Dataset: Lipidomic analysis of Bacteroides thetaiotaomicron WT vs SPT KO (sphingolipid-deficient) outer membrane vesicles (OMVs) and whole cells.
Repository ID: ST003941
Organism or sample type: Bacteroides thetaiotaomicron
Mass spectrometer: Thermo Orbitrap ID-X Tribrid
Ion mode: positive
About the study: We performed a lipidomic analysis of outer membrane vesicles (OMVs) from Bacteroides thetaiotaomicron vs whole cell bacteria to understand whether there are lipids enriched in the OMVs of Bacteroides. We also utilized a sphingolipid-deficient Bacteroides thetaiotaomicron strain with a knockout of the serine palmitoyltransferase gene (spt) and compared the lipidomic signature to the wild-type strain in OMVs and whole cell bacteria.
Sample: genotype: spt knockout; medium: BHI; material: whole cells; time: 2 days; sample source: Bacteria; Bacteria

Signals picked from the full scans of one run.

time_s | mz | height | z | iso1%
553 | 576.535 | 4.8e4 | - | -
553 | 966.813 | 1.0e5 | 1 | 83
553 | 219.176 | 5.5e4 | - | -
555 | 313.274 | 3.1e5 | 1 | 19
556 | 1210.951 | 2.6e5 | 1 | 89
556 | 747.407 | 8.7e4 | 1 | 41
556 | 348.881 | 5.3e4 | - | -
556 | 1347.883 | 2.9e5 | 1 | 85
556 | 1103.745 | 2.2e5 | 1 | 82
556 | 1098.789 | 8.6e4 | 1 | 83
556 | 694.496 | 8.3e4 | - | -
556 | 607.391 | 8.0e4 | 1 | 54
556 | 761.422 | 4.9e4 | - | -
557 | 1279.835 | 5.7e4 | - | -
557 | 664.491 | 1.9e5 | - | -
557 | 678.507 | 1.9e5 | 1 | 39
557 | 563.465 | 1.4e5 | 1 | 35
557 | 641.511 | 1.1e5 | 1 | 33
557 | 549.449 | 9.3e4 | - | -
557 | 338.342 | 4.9e4 | - | -
558 | 653.512 | 2.8e5 | 1 | 48
558 | 629.512 | 2.2e5 | 1 | 39
558 | 648.557 | 1.0e5 | 1 | 44
559 | 925.271 | 1.3e5 | 1 | 73
559 | 924.271 | 1.2e5 | - | -
559 | 624.556 | 9.6e4 | 1 | 47
559 | 529.462 | 1.6e5 | 1 | 37
560 | 589.357 | 5.2e4 | - | -
560 | 551.444 | 7.9e4 | 1 | 40
561 | 1035.697 | 5.2e4 | 1 | 78
562 | 612.433 | 1.8e5 | 1 | 42
562 | 577.396 | 6.6e4 | - | -
562 | 595.406 | 9.3e4 | - | -
562 | 623.437 | 5.0e4 | - | -
563 | 734.570 | 1.3e5 | 1 | 48
563 | 609.422 | 6.5e4 | - | -
564 | 633.362 | 6.5e4 | - | -
565 | 577.519 | 4.9e4 | 1 | 36
566 | 612.556 | 3.1e5 | 1 | 45
567 | 484.856 | 6.9e4 | - | -
